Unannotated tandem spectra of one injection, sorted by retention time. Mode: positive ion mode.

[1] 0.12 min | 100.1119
53.0379:4 55.0544:100 83.0835:78 100.1090:53

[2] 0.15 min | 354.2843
59.0502:5 59.0622:11 87.0444:1 88.0748:2 99.0458:4 100.1098:3 103.0755:45 146.8706:4 148.8837:4 149.0229:5 175.1310:28 232.9849:7 233.0055:3 233.9849:23 234.9787:6 285.8895:5 291.2695:5 294.0194:5 319.2588:4 337.1908:7 337.2219:18 354.2805:100

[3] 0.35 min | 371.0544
59.0583:16 111.0401:4 116.9617:49 129.0463:9 195.0265:100 268.2497:59 310.9844:4 328.9942:7 354.1918:24

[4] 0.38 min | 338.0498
71.0342:5 71.0401:19 88.0619:17 90.0594:4 96.9262:6 112.8952:26 114.8903:8 135.0020:10 177.0435:86 179.0426:100 226.0226:13 232.0552:16 241.1170:7 252.8601:6 255.9707:11 255.9876:7 266.1704:10 277.9571:29 280.0941:12

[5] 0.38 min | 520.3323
89.0599:6 112.8936:3 114.8927:2 133.0849:8 177.1123:4 177.1230:1 192.0120:4 192.0381:7 221.1426:2 242.0021:1 246.7899:1 265.1674:2 266.7602:1 286.7671:2 292.8746:3 356.0499:5 356.1231:1 407.2256:2 438.0772:1 467.2176:2 503.2798:2 503.3023:35 503.3326:2 520.3276:100

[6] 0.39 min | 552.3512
112.8939:48 114.8951:17 136.9386:25 192.0092:26 192.0361:28 207.9845:29 208.0097:100 246.7822:14 260.7641:13 292.8819:37 296.8540:17 304.7527:35 305.0547:13 305.9662:17 320.7269:17 336.6908:22 371.9995:14 372.0173:67 372.0879:42 382.1117:14 388.0020:45 388.0718:14 454.1092:21 454.2101:62 454.7688:16 470.0591:18 516.2589:17 552.3574:38

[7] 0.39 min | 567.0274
112.8956:71 114.8928:50 136.9393:29 138.9385:16 160.9029:9 220.9410:20 222.9403:10 222.9950:10 234.9155:20 260.9315:10 268.8273:24 270.8267:36 272.8263:20 276.8980:10 288.7992:18 292.8783:56 294.8745:69 296.8692:27 302.9430:29 308.8478:22 310.8444:32 316.9195:9 402.9174:9 466.7873:20 468.7789:100 472.8369:9 484.7322:22 484.9269:11

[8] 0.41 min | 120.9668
53.0052:5 59.0671:11 61.0660:57 79.9919:43 81.0568:5 104.0603:7 120.9651:100

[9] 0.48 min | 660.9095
136.9402:25 176.8819:22 218.9435:30 234.9119:21 285.0010:15 293.0926:13 300.9473:63 308.8421:13 316.9206:68 332.8902:7 332.9082:14 336.9789:7 382.9474:19 398.9245:15 425.1391:12 464.7735:8 464.9545:21 464.9682:21 480.9140:13 480.9326:65 562.7492:23 562.9263:49 562.9537:9 563.0368:18 600.8379:21 600.8938:14 640.1521:5 660.9006:100

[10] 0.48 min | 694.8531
136.9380:30 138.9383:11 176.8784:12 176.8906:15 218.9466:32 234.9225:14 318.9097:12 318.9277:18 332.8960:21 340.8789:21 340.9962:13 341.0166:29 356.8499:17 400.9530:37 416.7981:19 438.8641:14 438.9817:14 438.9991:56 514.8732:42 536.9503:69 579.5419:66 596.8594:22 596.8870:31 612.8626:23 634.8187:100 634.9252:32 634.9468:22 694.8608:89

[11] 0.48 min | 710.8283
86.0935:4 136.9359:28 176.8745:60 356.8766:36 416.8918:29 432.8414:59 454.8394:61 530.8553:22 612.8422:100 650.7816:48 650.8159:12

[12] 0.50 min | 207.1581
59.0515:10 59.0569:9 73.0665:100 77.0409:13 89.0656:14 107.0856:4 124.9204:21 131.1095:15 133.0915:11 134.0943:9 138.9379:10 146.9237:27 165.9681:19 172.1008:4 207.1551:78

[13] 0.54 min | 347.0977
120.9661:100 287.0765:67 347.0982:34

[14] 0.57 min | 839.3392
425.1368:31 453.1675:100 839.3425:14

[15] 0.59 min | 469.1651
232.9867:1 275.0347:2 289.1206:4 355.0829:5 469.1625:100

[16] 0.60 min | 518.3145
104.1072:100 119.0873:4 477.1109:4 477.1412:6 518.3121:55

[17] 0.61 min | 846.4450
119.0854:12 135.0803:4 281.1376:8 415.2094:100 432.2361:42 846.4379:16

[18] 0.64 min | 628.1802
214.1421:6 423.0024:7 437.1939:4 555.0941:25 611.1559:100 628.1852:38

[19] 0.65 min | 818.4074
119.0856:17 135.0791:3 281.1394:5 387.1815:25 397.1942:3 404.2086:21 415.2111:100 432.2376:49 818.4139:25

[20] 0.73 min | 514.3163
55.0572:2 83.0872:6 100.1136:55 119.0865:27 135.0810:6 281.1383:5 415.2121:41 512.6694:3 514.3150:100

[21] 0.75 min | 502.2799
70.0673:1 88.0777:40 119.0865:18 135.0809:4 281.1393:3 415.2123:34 500.6763:1 502.2804:100

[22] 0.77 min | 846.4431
119.0868:10 135.0813:3 281.1398:6 415.2118:100 432.2389:29 846.4421:10

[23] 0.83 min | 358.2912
60.0831:1 85.0299:13 98.9801:1 100.1138:1 144.1036:1 152.0625:1 196.9195:1 197.1912:2 215.0287:1 229.0412:1 256.9662:2 299.1678:1 299.2220:7 341.0954:19 358.2958:100

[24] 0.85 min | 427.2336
59.0626:44 223.1588:1 232.9882:5 283.1754:3 324.3284:2 325.2023:3 328.2749:2 344.9822:1 409.2770:2 410.3166:3 427.2361:100

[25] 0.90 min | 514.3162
83.0872:4 100.1135:39 119.0864:16 135.0806:4 281.1389:3 415.2118:33 514.3164:100

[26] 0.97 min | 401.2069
59.0627:93 265.2714:4 289.0688:3 401.2051:100

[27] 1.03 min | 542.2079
184.0731:5 230.2480:3 264.2725:8 282.2797:12 337.0262:5 413.0533:20 444.3340:5 462.3430:26 469.1186:75 525.1820:100 542.2114:16

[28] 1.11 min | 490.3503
85.0269:2 86.1018:2 93.0711:1 100.1138:1 104.1089:5 144.0982:1 146.9817:3 184.0674:1 195.0488:1 285.2431:9 429.1972:3 431.2154:33 490.3516:100

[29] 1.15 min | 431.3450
59.0626:53 116.9664:15 134.9791:6 152.9982:4 153.0567:3 195.0351:100 237.0815:96 373.3059:18 431.3468:58

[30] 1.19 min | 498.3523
100.1129:13 199.0719:10 264.1281:4 265.1325:5 299.1652:17 309.2995:9 313.2769:5 372.9685:3 399.2000:6 399.2505:100 455.2037:3 481.3069:7 496.7700:4 498.3529:35

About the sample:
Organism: Mus musculus
Study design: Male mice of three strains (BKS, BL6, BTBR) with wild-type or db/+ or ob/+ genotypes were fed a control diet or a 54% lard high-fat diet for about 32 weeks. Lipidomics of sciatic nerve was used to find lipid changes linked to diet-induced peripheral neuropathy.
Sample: strain: BKS (C57BLKS/J); genotype: db/+ heterozygote; material: sciatic nerve; time: 36 weeks of age; treatment: high-fat diet (54% kcal lard); method: QTOF positive mode
Project: Metabolomics Workbench ST000780 - GNPS - High fat diet and sciatic nerves functions
Repository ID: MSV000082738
